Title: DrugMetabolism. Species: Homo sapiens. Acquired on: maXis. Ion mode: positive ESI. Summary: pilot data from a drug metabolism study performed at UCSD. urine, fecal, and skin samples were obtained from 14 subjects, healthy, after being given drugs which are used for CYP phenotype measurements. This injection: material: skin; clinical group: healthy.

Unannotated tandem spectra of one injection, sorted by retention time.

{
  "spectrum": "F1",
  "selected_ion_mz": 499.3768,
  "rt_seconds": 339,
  "peakList": [[112.088, 1], [149.053, 1], [151.139, 2], [159.112, 1], [196.137, 2], [223.118, 1], [301.201, 2], [305.261, 2], [353.318, 2], [363.726, 2], [381.305, 2], [439.316, 2], [451.256, 1], [496.361, 3], [496.490, 2], [497.276, 3], [497.375, 12], [499.376, 100]]
}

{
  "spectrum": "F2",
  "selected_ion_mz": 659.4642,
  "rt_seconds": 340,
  "peakList": [[81.026, 24], [99.076, 33], [117.087, 68], [157.099, 32], [157.119, 22], [175.131, 78], [186.122, 100], [215.143, 85], [233.175, 37], [244.165, 65], [273.187, 45], [302.207, 25], [331.225, 34], [383.206, 23], [401.218, 27], [447.296, 28], [505.337, 26], [639.451, 24]]
}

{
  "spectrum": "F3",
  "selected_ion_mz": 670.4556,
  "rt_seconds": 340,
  "peakList": [[117.087, 2], [157.104, 1], [186.127, 1], [215.148, 1], [291.208, 1], [302.212, 1], [401.222, 1], [505.340, 1], [659.949, 1], [667.382, 3], [667.451, 5], [667.501, 5], [667.791, 6], [667.982, 2], [668.123, 3], [668.472, 3], [668.557, 2], [670.455, 100]]
}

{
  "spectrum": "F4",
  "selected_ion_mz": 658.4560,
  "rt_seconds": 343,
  "peakList": [[81.027, 45], [99.076, 21], [115.071, 67], [117.088, 49], [175.131, 39], [185.114, 100], [186.122, 81], [214.135, 60], [215.144, 29], [233.175, 27], [243.155, 54], [244.165, 41], [273.184, 33], [301.199, 24], [503.311, 22], [505.331, 33], [655.437, 30], [655.933, 21]]
}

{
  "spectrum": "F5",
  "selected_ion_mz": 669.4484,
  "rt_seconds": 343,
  "peakList": [[117.087, 5], [227.132, 3], [244.164, 3], [325.204, 3], [365.136, 7], [413.217, 4], [445.310, 3], [446.310, 3], [643.586, 2], [654.462, 3], [665.527, 2], [665.984, 3], [666.434, 10], [666.498, 18], [667.384, 4], [667.456, 21], [667.792, 24], [669.447, 100]]
}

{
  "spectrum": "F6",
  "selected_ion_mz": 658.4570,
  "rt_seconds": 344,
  "peakList": [[99.076, 20], [115.072, 36], [117.087, 26], [175.134, 12], [185.113, 44], [186.122, 20], [214.136, 13], [215.144, 12], [244.169, 14], [272.173, 16], [380.248, 15], [387.238, 25], [445.271, 17], [447.295, 15], [655.432, 100], [655.939, 55], [656.440, 24], [656.943, 12]]
}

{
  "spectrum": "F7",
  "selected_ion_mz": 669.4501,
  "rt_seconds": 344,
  "peakList": [[171.100, 7], [189.109, 15], [227.127, 58], [228.130, 10], [397.223, 50], [398.226, 9], [415.231, 54], [483.372, 54], [484.372, 12], [653.461, 42], [654.464, 13], [666.448, 16], [666.496, 19], [667.394, 11], [667.456, 58], [667.728, 6], [667.793, 44], [669.446, 100]]
}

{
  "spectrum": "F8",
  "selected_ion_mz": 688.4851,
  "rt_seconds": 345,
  "peakList": [[81.027, 32], [99.079, 27], [117.087, 100], [157.102, 37], [175.132, 87], [186.121, 85], [215.141, 90], [233.175, 57], [244.162, 54], [273.186, 91], [447.300, 40], [563.383, 40], [679.466, 43], [685.388, 59], [685.428, 55], [685.498, 73], [685.901, 26], [686.502, 28]]
}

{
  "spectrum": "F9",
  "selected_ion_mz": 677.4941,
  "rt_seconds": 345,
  "peakList": [[99.080, 7], [101.092, 9], [108.082, 10], [117.086, 20], [166.128, 9], [175.132, 22], [204.153, 16], [233.174, 18], [291.215, 7], [337.107, 24], [338.107, 10], [365.136, 100], [366.144, 19], [674.412, 19], [674.484, 7], [674.909, 13], [675.436, 14], [675.488, 13]]
}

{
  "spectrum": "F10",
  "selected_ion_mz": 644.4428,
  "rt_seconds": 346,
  "peakList": [[87.038, 46], [101.089, 28], [108.082, 58], [115.070, 24], [117.088, 100], [137.103, 21], [166.125, 39], [175.134, 60], [200.119, 47], [229.142, 40], [233.172, 33], [287.183, 20], [291.191, 19], [641.372, 25], [641.457, 49], [641.871, 39], [641.946, 24], [642.470, 21]]
}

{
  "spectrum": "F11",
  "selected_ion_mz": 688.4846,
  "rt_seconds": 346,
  "peakList": [[81.026, 20], [99.075, 21], [101.091, 19], [117.087, 72], [157.100, 34], [157.121, 20], [175.130, 44], [186.121, 100], [215.143, 77], [233.173, 24], [244.165, 55], [273.186, 50], [331.217, 33], [389.251, 21], [447.294, 33], [563.376, 23], [685.907, 21], [688.494, 34]]
}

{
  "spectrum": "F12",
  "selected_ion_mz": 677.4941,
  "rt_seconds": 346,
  "peakList": [[108.082, 44], [115.071, 24], [117.087, 63], [137.102, 27], [166.125, 22], [175.133, 64], [195.147, 18], [204.153, 25], [233.173, 30], [262.195, 24], [291.218, 15], [337.105, 55], [365.137, 100], [674.416, 25], [674.474, 18], [674.911, 27], [675.433, 27], [675.478, 16]]
}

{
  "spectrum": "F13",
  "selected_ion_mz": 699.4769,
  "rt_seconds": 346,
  "peakList": [[117.084, 2], [171.099, 1], [186.128, 2], [227.132, 2], [244.159, 2], [273.191, 3], [337.102, 2], [360.249, 1], [397.215, 2], [415.233, 2], [505.333, 2], [679.471, 2], [696.422, 5], [696.922, 3], [696.992, 3], [697.456, 3], [697.514, 5], [699.475, 100]]
}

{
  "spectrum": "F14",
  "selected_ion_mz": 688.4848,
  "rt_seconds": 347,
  "peakList": [[117.087, 83], [157.099, 26], [157.120, 35], [175.131, 62], [186.123, 100], [215.142, 71], [233.176, 52], [244.166, 74], [273.187, 39], [302.205, 54], [389.249, 33], [447.294, 30], [505.333, 32], [563.381, 34], [679.460, 42], [685.404, 38], [686.463, 53], [686.954, 49]]
}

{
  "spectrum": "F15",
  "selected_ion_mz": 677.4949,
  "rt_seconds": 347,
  "peakList": [[87.039, 29], [99.076, 29], [101.093, 21], [108.082, 76], [115.071, 24], [117.087, 81], [137.104, 61], [157.120, 18], [166.124, 33], [175.132, 100], [204.152, 61], [233.174, 83], [262.194, 22], [291.216, 30], [337.107, 57], [365.133, 54], [674.404, 20], [675.449, 21]]
}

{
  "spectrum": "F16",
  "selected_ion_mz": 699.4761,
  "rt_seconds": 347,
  "peakList": [[81.025, 1], [133.083, 1], [186.124, 2], [214.136, 1], [215.144, 2], [233.172, 1], [244.167, 1], [273.185, 2], [337.106, 2], [695.546, 1], [696.432, 3], [696.514, 1], [696.923, 2], [696.992, 3], [697.429, 2], [697.494, 3], [697.927, 2], [699.475, 100]]
}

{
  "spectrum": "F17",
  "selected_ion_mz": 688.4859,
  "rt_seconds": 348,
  "peakList": [[81.025, 28], [99.076, 22], [117.087, 56], [157.101, 27], [157.120, 25], [175.132, 40], [186.123, 89], [215.145, 68], [233.176, 30], [244.165, 69], [273.188, 47], [302.207, 19], [389.253, 19], [447.295, 25], [563.378, 21], [679.454, 19], [686.451, 100], [686.950, 82]]
}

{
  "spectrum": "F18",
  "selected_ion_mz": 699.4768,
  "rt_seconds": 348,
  "peakList": [[157.102, 1], [186.122, 2], [215.142, 1], [233.181, 1], [244.162, 1], [273.186, 1], [401.234, 1], [563.375, 1], [641.431, 1], [689.479, 1], [696.418, 2], [696.492, 1], [696.937, 1], [696.997, 1], [697.422, 2], [697.495, 3], [697.934, 1], [699.476, 100]]
}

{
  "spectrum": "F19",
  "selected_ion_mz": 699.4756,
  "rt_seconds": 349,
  "peakList": [[89.053, 1], [117.089, 1], [186.123, 1], [215.143, 2], [244.167, 1], [273.188, 1], [302.205, 1], [337.101, 1], [563.388, 1], [689.486, 1], [695.470, 1], [696.413, 2], [696.514, 1], [696.936, 2], [696.997, 2], [697.419, 2], [697.498, 3], [699.476, 100]]
}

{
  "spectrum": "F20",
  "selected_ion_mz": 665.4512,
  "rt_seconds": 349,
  "peakList": [[87.039, 4], [117.089, 4], [291.202, 2], [311.294, 2], [323.086, 4], [389.261, 3], [401.287, 9], [402.295, 3], [445.322, 3], [643.587, 3], [653.451, 3], [661.953, 3], [662.441, 14], [662.946, 12], [663.466, 23], [663.885, 3], [663.941, 3], [665.443, 100]]
}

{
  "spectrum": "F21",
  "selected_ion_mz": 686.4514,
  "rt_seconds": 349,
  "peakList": [[81.026, 32], [115.072, 42], [117.087, 53], [157.100, 29], [157.120, 23], [175.132, 40], [185.115, 38], [186.122, 100], [214.136, 21], [215.145, 61], [244.165, 58], [273.186, 33], [389.250, 29], [447.294, 29], [505.338, 22], [563.372, 22], [621.415, 25], [686.451, 76]]
}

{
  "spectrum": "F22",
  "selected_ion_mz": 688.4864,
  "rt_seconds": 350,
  "peakList": [[81.026, 29], [115.072, 53], [117.087, 61], [157.102, 38], [175.131, 31], [185.116, 53], [186.121, 100], [214.137, 37], [215.144, 80], [243.158, 30], [244.165, 52], [273.184, 69], [302.210, 30], [387.235, 32], [447.293, 33], [563.378, 32], [686.450, 47], [686.948, 32]]
}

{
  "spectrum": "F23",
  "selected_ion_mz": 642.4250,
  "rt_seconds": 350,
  "peakList": [[87.037, 6], [99.081, 3], [108.085, 5], [115.071, 5], [117.090, 13], [137.105, 6], [175.135, 5], [195.148, 4], [204.156, 3], [233.171, 4], [325.199, 7], [387.246, 3], [524.392, 3], [639.486, 4], [639.949, 4], [640.415, 6], [640.891, 3], [642.423, 100]]
}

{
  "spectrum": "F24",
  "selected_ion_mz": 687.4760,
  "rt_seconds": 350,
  "peakList": [[115.072, 32], [117.088, 23], [157.099, 30], [175.134, 22], [185.115, 42], [186.123, 30], [214.137, 27], [215.144, 46], [233.175, 16], [243.155, 16], [244.162, 27], [273.185, 18], [389.253, 17], [445.275, 19], [619.403, 15], [684.456, 100], [684.957, 70], [685.456, 40]]
}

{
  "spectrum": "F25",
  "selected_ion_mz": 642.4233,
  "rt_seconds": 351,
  "peakList": [[99.076, 7], [115.071, 6], [117.089, 22], [137.098, 6], [157.121, 6], [175.129, 8], [217.112, 6], [233.172, 8], [291.196, 7], [325.205, 9], [337.108, 11], [349.261, 6], [639.471, 10], [639.927, 6], [640.406, 8], [640.455, 7], [640.907, 6], [642.422, 100]]
}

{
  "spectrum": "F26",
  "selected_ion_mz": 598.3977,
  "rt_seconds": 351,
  "peakList": [[96.083, 2], [133.084, 5], [161.110, 2], [162.905, 2], [177.110, 2], [188.100, 3], [255.155, 2], [281.108, 2], [423.367, 3], [455.325, 2], [499.247, 2], [571.330, 2], [595.333, 2], [595.422, 5], [595.501, 4], [596.425, 3], [596.876, 3], [598.399, 100]]
}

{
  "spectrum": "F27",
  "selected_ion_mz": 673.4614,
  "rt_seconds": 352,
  "peakList": [[81.023, 28], [87.037, 67], [115.072, 33], [117.087, 35], [157.119, 28], [175.130, 38], [195.144, 25], [200.120, 100], [229.143, 72], [233.173, 32], [258.163, 52], [337.106, 20], [359.212, 20], [417.244, 23], [670.379, 43], [670.444, 41], [670.525, 23], [671.491, 88]]
}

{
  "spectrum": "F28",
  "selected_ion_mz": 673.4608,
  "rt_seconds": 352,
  "peakList": [[87.025, 25], [87.040, 37], [99.082, 24], [108.082, 21], [175.132, 55], [200.119, 100], [203.128, 18], [206.141, 23], [229.139, 18], [261.176, 27], [287.191, 25], [337.104, 19], [365.137, 41], [417.237, 29], [591.368, 19], [671.504, 35], [671.777, 23], [673.470, 30]]
}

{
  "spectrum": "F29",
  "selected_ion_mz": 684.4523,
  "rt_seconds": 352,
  "peakList": [[81.026, 5], [223.021, 6], [225.033, 4], [229.144, 4], [243.156, 4], [297.023, 12], [315.035, 7], [337.105, 6], [365.140, 4], [366.145, 8], [367.146, 4], [371.096, 4], [680.935, 11], [680.967, 8], [681.442, 10], [681.505, 6], [682.488, 11], [684.455, 100]]
}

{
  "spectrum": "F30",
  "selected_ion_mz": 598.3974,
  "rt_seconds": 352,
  "peakList": [[144.077, 5], [147.111, 5], [197.090, 5], [301.187, 5], [307.190, 5], [392.264, 5], [419.376, 6], [423.363, 5], [459.279, 7], [477.400, 5], [557.353, 5], [561.389, 5], [578.514, 5], [595.416, 8], [595.497, 17], [596.449, 7], [596.494, 6], [598.397, 100]]
}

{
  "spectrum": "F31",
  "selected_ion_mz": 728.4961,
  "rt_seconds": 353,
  "peakList": [[81.026, 3], [117.089, 4], [157.117, 2], [175.133, 4], [177.116, 5], [227.127, 2], [233.173, 4], [337.104, 16], [671.318, 3], [724.474, 3], [724.977, 5], [725.423, 7], [725.525, 6], [725.965, 4], [726.018, 4], [726.516, 6], [726.568, 4], [728.498, 100]]
}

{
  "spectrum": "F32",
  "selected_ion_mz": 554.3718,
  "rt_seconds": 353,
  "peakList": [[133.086, 4], [155.104, 5], [173.111, 3], [177.122, 5], [193.156, 3], [221.139, 4], [239.239, 4], [277.238, 4], [278.216, 3], [279.223, 3], [295.225, 8], [296.223, 5], [550.633, 8], [551.320, 5], [551.634, 39], [552.453, 3], [552.632, 12], [554.372, 100]]
}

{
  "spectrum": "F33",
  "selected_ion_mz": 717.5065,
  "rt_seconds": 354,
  "peakList": [[99.075, 49], [117.087, 86], [157.101, 66], [175.131, 87], [186.123, 100], [215.144, 92], [233.176, 36], [244.166, 78], [255.159, 24], [273.186, 83], [291.223, 29], [302.212, 59], [331.215, 30], [389.252, 30], [447.290, 72], [505.336, 24], [563.376, 27], [715.523, 34]]
}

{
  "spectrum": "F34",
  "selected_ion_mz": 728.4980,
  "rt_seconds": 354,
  "peakList": [[133.083, 2], [175.130, 2], [176.123, 2], [177.112, 1], [186.122, 4], [302.209, 2], [337.105, 12], [338.105, 6], [447.296, 2], [724.470, 1], [724.966, 7], [725.404, 2], [725.469, 4], [725.507, 3], [725.554, 2], [726.023, 2], [726.521, 4], [728.497, 100]]
}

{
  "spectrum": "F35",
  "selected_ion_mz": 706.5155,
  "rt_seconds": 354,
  "peakList": [[99.076, 19], [108.082, 55], [115.072, 20], [117.088, 83], [137.103, 63], [166.125, 36], [175.131, 100], [195.148, 21], [204.153, 37], [233.174, 68], [262.196, 20], [291.216, 19], [337.103, 33], [365.136, 41], [445.313, 25], [702.947, 20], [703.463, 20], [703.525, 18]]
}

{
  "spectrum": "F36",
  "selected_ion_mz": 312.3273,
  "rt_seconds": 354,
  "peakList": [[123.037, 2], [139.982, 2], [147.008, 2], [149.056, 24], [155.064, 3], [171.975, 2], [212.155, 2], [227.175, 2], [237.103, 3], [269.136, 2], [270.861, 2], [286.039, 2], [293.217, 2], [293.244, 2], [295.291, 3], [310.306, 3], [312.329, 100]]
}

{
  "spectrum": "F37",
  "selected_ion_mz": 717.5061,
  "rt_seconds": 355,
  "peakList": [[81.026, 26], [99.077, 40], [115.071, 28], [117.087, 78], [157.099, 40], [157.119, 26], [175.133, 70], [186.123, 100], [215.144, 87], [233.174, 25], [244.164, 75], [273.185, 71], [302.207, 31], [331.218, 29], [447.292, 39], [505.335, 46], [563.378, 26], [621.419, 34]]
}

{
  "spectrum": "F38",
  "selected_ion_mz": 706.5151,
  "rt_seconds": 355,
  "peakList": [[99.076, 23], [101.092, 19], [108.082, 73], [115.073, 31], [117.087, 93], [137.103, 96], [157.120, 21], [166.127, 52], [175.131, 100], [195.147, 20], [204.152, 80], [233.174, 100], [262.197, 44], [291.219, 35], [365.133, 38], [425.315, 19], [702.956, 24], [703.530, 22]]
}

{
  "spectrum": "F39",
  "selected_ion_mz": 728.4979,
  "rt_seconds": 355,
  "peakList": [[117.088, 1], [175.131, 1], [186.124, 2], [215.142, 1], [291.216, 1], [302.209, 1], [331.738, 1], [337.101, 3], [389.251, 1], [447.288, 1], [563.376, 1], [724.965, 2], [725.431, 1], [725.464, 2], [725.548, 1], [726.020, 2], [726.520, 2], [728.496, 100]]
}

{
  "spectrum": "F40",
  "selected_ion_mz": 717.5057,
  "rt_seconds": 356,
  "peakList": [[99.076, 22], [117.086, 77], [157.100, 35], [157.117, 22], [175.130, 56], [185.115, 28], [186.122, 100], [215.144, 91], [233.174, 30], [244.165, 63], [273.187, 61], [302.208, 51], [389.255, 42], [447.296, 35], [505.337, 43], [563.379, 42], [621.414, 25], [679.456, 35]]
}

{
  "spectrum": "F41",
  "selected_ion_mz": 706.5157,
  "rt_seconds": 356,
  "peakList": [[87.039, 21], [99.077, 17], [101.092, 19], [108.082, 93], [115.071, 38], [117.087, 63], [137.103, 68], [157.120, 16], [166.125, 44], [175.131, 100], [195.148, 19], [204.152, 50], [233.173, 88], [262.196, 31], [291.218, 43], [309.224, 15], [349.260, 18], [365.135, 28]]
}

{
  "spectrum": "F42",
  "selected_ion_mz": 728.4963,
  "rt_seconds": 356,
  "peakList": [[115.071, 1], [117.088, 2], [175.130, 2], [186.121, 1], [215.143, 1], [244.165, 2], [273.188, 1], [337.113, 1], [415.362, 1], [447.287, 1], [717.512, 1], [724.971, 1], [725.424, 2], [725.528, 1], [726.018, 3], [726.484, 2], [726.521, 2], [728.498, 100]]
}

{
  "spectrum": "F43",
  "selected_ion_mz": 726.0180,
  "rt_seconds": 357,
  "peakList": [[87.039, 31], [108.079, 36], [115.073, 61], [117.089, 95], [157.117, 50], [175.133, 91], [186.123, 54], [215.141, 49], [273.194, 50], [291.219, 50], [302.203, 57], [389.255, 32], [505.339, 32], [621.409, 31], [723.383, 47], [723.479, 78], [724.464, 92], [726.014, 100]]
}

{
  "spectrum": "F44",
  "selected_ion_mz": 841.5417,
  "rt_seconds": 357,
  "peakList": [[99.077, 1], [117.088, 2], [367.110, 2], [411.141, 3], [445.311, 4], [471.344, 1], [489.342, 5], [497.368, 1], [525.342, 1], [533.364, 1], [551.301, 2], [820.567, 2], [837.632, 2], [838.061, 1], [838.584, 1], [839.527, 2], [839.569, 4], [841.540, 100]]
}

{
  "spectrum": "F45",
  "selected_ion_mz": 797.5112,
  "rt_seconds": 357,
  "peakList": [[117.088, 1], [337.103, 3], [338.106, 1], [367.124, 2], [401.291, 3], [402.289, 2], [411.141, 2], [427.299, 2], [428.302, 2], [445.312, 5], [484.391, 1], [489.337, 5], [551.296, 1], [776.525, 1], [793.524, 2], [795.500, 2], [795.553, 3], [797.517, 100]]
}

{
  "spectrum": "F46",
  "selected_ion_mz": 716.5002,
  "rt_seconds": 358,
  "peakList": [[99.075, 15], [115.073, 27], [117.087, 35], [157.100, 19], [175.132, 15], [185.114, 40], [186.123, 26], [215.145, 38], [233.176, 27], [244.166, 34], [273.185, 20], [302.207, 20], [389.251, 16], [445.280, 20], [713.475, 95], [713.972, 100], [714.476, 44], [714.978, 18]]
}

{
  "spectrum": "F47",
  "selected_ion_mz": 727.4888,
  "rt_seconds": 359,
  "peakList": [[108.085, 5], [115.074, 7], [117.086, 9], [157.099, 6], [175.135, 8], [186.120, 9], [206.139, 7], [215.148, 8], [233.176, 5], [273.180, 5], [349.252, 4], [505.338, 5], [679.449, 4], [724.492, 11], [725.446, 9], [725.506, 17], [725.557, 9], [727.488, 100]]
}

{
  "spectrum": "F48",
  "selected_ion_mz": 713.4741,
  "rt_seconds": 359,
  "peakList": [[101.093, 5], [115.073, 4], [117.086, 5], [175.131, 10], [185.114, 10], [186.113, 5], [243.159, 4], [244.171, 4], [273.182, 4], [387.234, 9], [401.286, 8], [402.301, 4], [445.309, 5], [503.323, 5], [709.460, 23], [710.467, 84], [711.469, 25], [713.475, 100]]
}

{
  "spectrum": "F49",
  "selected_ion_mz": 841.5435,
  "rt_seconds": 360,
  "peakList": [[367.111, 2], [401.288, 2], [402.292, 1], [411.140, 1], [412.156, 1], [413.373, 1], [427.298, 2], [445.318, 5], [446.323, 1], [489.341, 6], [533.371, 2], [551.292, 2], [820.561, 2], [821.567, 2], [838.549, 1], [839.561, 1], [839.615, 2], [841.541, 100]]
}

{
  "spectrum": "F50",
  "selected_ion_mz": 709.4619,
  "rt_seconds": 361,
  "peakList": [[89.055, 2], [117.090, 2], [295.221, 2], [323.090, 3], [357.263, 4], [365.135, 15], [366.134, 3], [367.113, 2], [383.278, 1], [401.289, 11], [402.292, 1], [437.222, 2], [445.314, 3], [446.311, 1], [706.491, 3], [707.418, 2], [707.488, 5], [709.462, 100]]
}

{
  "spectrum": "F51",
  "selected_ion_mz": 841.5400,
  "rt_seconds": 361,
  "peakList": [[101.093, 1], [243.116, 1], [323.090, 3], [367.107, 2], [401.288, 2], [411.137, 2], [427.305, 1], [445.314, 4], [471.336, 1], [489.341, 6], [490.349, 2], [507.273, 2], [533.377, 2], [757.541, 3], [758.022, 4], [838.048, 1], [839.607, 2], [841.542, 100]]
}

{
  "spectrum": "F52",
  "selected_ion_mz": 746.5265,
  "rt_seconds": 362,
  "peakList": [[81.026, 32], [99.077, 41], [101.092, 22], [117.087, 92], [157.102, 33], [157.118, 43], [175.131, 70], [186.123, 65], [215.142, 70], [233.176, 44], [244.164, 100], [273.186, 59], [302.206, 78], [331.224, 24], [447.303, 26], [621.419, 33], [679.457, 25], [744.848, 64]]
}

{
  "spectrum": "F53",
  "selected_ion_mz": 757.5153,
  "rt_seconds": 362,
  "peakList": [[117.087, 1], [186.122, 1], [209.118, 1], [273.186, 2], [313.238, 1], [323.084, 3], [365.135, 1], [367.108, 2], [389.263, 1], [401.292, 3], [621.411, 2], [753.489, 19], [754.492, 36], [754.625, 1], [755.037, 2], [755.491, 11], [755.540, 5], [757.517, 100]]
}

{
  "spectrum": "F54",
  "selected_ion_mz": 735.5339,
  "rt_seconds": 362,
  "peakList": [[101.092, 22], [108.083, 28], [115.071, 22], [117.088, 48], [137.104, 53], [157.121, 17], [166.128, 32], [175.131, 81], [195.147, 16], [204.152, 35], [233.173, 100], [234.179, 16], [262.197, 39], [291.218, 30], [337.111, 13], [367.268, 19], [732.508, 13], [733.545, 62]]
}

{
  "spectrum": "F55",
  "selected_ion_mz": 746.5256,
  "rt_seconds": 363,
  "peakList": [[81.025, 27], [117.087, 73], [157.100, 33], [157.120, 28], [175.132, 50], [186.123, 100], [215.144, 94], [233.172, 39], [244.166, 100], [273.187, 72], [302.209, 46], [389.254, 27], [447.298, 45], [505.336, 33], [563.377, 32], [621.417, 27], [679.466, 34], [744.841, 28]]
}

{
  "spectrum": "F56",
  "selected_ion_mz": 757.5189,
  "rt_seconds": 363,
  "peakList": [[117.089, 1], [233.171, 1], [244.164, 1], [302.204, 1], [445.312, 2], [446.240, 1], [447.285, 1], [505.323, 2], [563.390, 1], [621.413, 2], [746.530, 1], [753.487, 9], [753.577, 1], [754.491, 18], [755.038, 4], [755.492, 7], [755.535, 4], [757.518, 100]]
}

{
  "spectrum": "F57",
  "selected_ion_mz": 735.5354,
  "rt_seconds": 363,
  "peakList": [[87.038, 16], [99.075, 27], [101.092, 21], [108.082, 40], [115.072, 39], [117.087, 76], [137.104, 54], [157.120, 14], [166.126, 35], [175.132, 100], [176.136, 15], [195.148, 16], [204.152, 45], [233.172, 86], [262.193, 45], [291.215, 42], [367.267, 16], [425.311, 21]]
}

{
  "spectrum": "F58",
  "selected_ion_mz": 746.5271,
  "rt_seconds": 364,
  "peakList": [[81.025, 27], [99.075, 27], [115.073, 29], [117.086, 64], [157.100, 42], [175.131, 58], [186.122, 97], [215.144, 100], [233.174, 43], [244.166, 95], [273.186, 63], [302.208, 47], [331.228, 34], [447.294, 38], [505.336, 34], [563.376, 33], [621.415, 28], [744.844, 35]]
}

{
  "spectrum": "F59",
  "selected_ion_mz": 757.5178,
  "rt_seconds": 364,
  "peakList": [[117.088, 1], [157.099, 1], [186.124, 1], [215.146, 1], [233.175, 1], [401.286, 1], [402.298, 1], [445.235, 1], [445.316, 1], [505.326, 1], [679.463, 1], [753.489, 8], [754.493, 11], [755.031, 3], [755.494, 3], [755.539, 5], [755.618, 1], [757.518, 100]]
}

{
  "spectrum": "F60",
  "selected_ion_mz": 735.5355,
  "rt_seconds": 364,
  "peakList": [[87.039, 26], [99.076, 23], [101.091, 17], [108.082, 53], [115.072, 39], [117.087, 90], [137.103, 70], [157.120, 28], [166.126, 39], [175.131, 89], [195.147, 24], [204.153, 71], [233.173, 100], [262.196, 42], [291.216, 52], [320.237, 17], [367.265, 18], [425.306, 21]]
}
